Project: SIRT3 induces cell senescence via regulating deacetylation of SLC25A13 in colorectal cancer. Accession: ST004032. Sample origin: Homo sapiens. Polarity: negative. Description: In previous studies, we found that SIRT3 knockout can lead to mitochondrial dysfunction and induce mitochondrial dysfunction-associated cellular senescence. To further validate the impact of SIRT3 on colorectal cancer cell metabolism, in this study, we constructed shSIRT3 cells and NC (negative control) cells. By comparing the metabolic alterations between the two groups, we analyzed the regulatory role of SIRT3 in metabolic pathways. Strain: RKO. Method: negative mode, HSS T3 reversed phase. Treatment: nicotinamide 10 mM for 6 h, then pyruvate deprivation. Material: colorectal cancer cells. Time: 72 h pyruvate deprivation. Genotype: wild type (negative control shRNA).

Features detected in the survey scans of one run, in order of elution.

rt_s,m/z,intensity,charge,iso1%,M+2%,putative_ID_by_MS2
306,89.023,1.8e7,-,-,-,
310,662.099,2.6e6,1,26,6,
312,88.986,2.1e7,-,-,-,
320,88.986,1.9e7,-,-,-,
324,89.023,2.1e7,-,-,-,
327,611.142,1.3e8,1,26,10,
327,633.124,4.7e6,1,24,10,
327,664.053,3.7e6,1,52,16,
327,322.070,2.3e6,-,-,-,
331,338.065,4.0e6,-,-,-,
332,306.075,4.2e6,1,10,4,
332,637.598,2.7e6,2,54,-,
337,88.986,1.9e7,-,-,-,
340,87.007,4.7e6,-,-,-,
345,197.806,3.2e6,1,3,48,
345,195.809,2.5e6,1,3,-,
348,88.986,1.8e7,-,-,-,
349,89.023,2.3e7,-,-,-,
366,88.986,2.2e7,-,-,-,
367,89.023,1.6e7,-,-,-,
370,282.083,5.4e6,1,11,1,
393,89.023,1.6e7,-,-,-,
394,88.986,2.1e7,-,-,-,
395,89.023,1.9e7,-,-,-,
398,273.072,2.3e6,1,11,-,
400,88.986,2.3e7,-,-,-,
407,89.023,1.6e7,-,-,-,
409,88.986,2.4e7,-,-,-,
411,88.986,2.3e7,-,-,-,
413,89.023,1.5e7,-,-,-,
420,88.986,2.3e7,-,-,-,
421,207.930,4.5e6,-,-,-,
430,89.023,1.7e7,-,-,-,
436,89.023,1.7e7,-,-,-,
447,112.984,6.9e6,1,2,1,
450,88.986,2.6e7,-,-,-,
452,89.023,1.3e7,-,-,-,
455,89.023,1.8e7,-,-,-,
460,89.023,1.3e7,-,-,-,
462,96.968,3.2e6,-,-,-,
468,195.809,2.9e6,-,-,-,
472,88.986,2.9e7,-,-,-,
474,197.806,3.8e6,-,-,-,
480,235.925,6.5e6,1,4,2,
480,87.007,4.6e6,-,-,-,
481,89.023,1.9e7,-,-,-,
481,128.033,5.6e6,-,-,-,
483,267.072,3.7e8,1,11,1,
483,282.083,1.0e8,1,11,1,
483,535.152,6.4e7,1,22,6,C20H23N8O10-
483,550.163,5.0e7,1,22,5,
483,251.077,3.0e7,1,11,-,
483,818.243,1.6e7,1,40,-,
483,346.054,1.5e7,1,13,-,C10H13N5O7P-
483,266.088,1.3e7,1,17,-,
483,135.029,1.0e7,-,-,-,
483,596.168,8.7e6,1,21,-,
483,565.173,8.7e6,-,-,-,C20H25N10O10-
483,611.179,8.3e6,1,25,-,C21H27N10O12-
483,534.168,7.4e6,-,-,-,
483,330.068,6.2e6,1,9,12,
483,362.049,5.8e6,-,-,-,
483,306.075,5.3e6,1,11,-,
483,321.048,4.8e6,1,11,-,
483,610.111,4.0e6,-,-,-,
483,614.134,3.5e6,-,-,-,
483,519.157,3.5e6,-,-,-,
483,629.145,3.1e6,-,-,-,
483,150.040,2.9e6,-,-,-,
483,328.044,2.9e6,-,-,-,
483,345.078,2.8e6,-,-,-,
483,586.140,2.7e6,1,18,38,
483,318.060,2.4e6,1,15,32,
484,328.089,6.9e6,1,12,-,C11H14N5O7-
484,283.067,5.3e6,-,-,-,
484,303.049,4.9e6,1,9,33,
484,268.069,4.6e6,-,-,-,
484,382.073,3.6e6,-,-,-,
485,457.156,9.5e6,1,25,-,C18H25N4O10-
485,579.025,6.2e6,1,17,7,Uridine 5'-diphosphoglucuronic acid; C15H22N2O18P2 [M-H]-
485,296.099,3.4e6,-,-,-,
486,281.088,4.8e6,-,-,-,
486,257.077,4.7e6,1,11,-,
486,531.138,3.8e6,1,20,-,
486,279.097,2.9e6,-,-,-,
486,360.140,2.9e6,-,-,-,C14H22N3O8-
486,406.089,2.6e6,1,17,-,
486,566.121,2.3e6,1,27,-,
487,662.155,3.8e7,1,25,10,
487,378.132,1.4e7,1,16,-,
487,217.118,4.9e6,1,13,-,
487,376.079,4.8e6,1,17,-,
487,180.065,4.2e6,-,-,-,
487,348.086,3.3e6,1,15,-,
487,432.106,2.9e6,1,19,-,
487,214.071,2.9e6,-,-,-,
487,302.135,2.4e6,1,13,-,
488,287.087,6.6e7,1,12,-,
488,241.082,4.2e7,1,12,-,C10H13N2O5-
488,164.070,2.7e7,1,10,-,
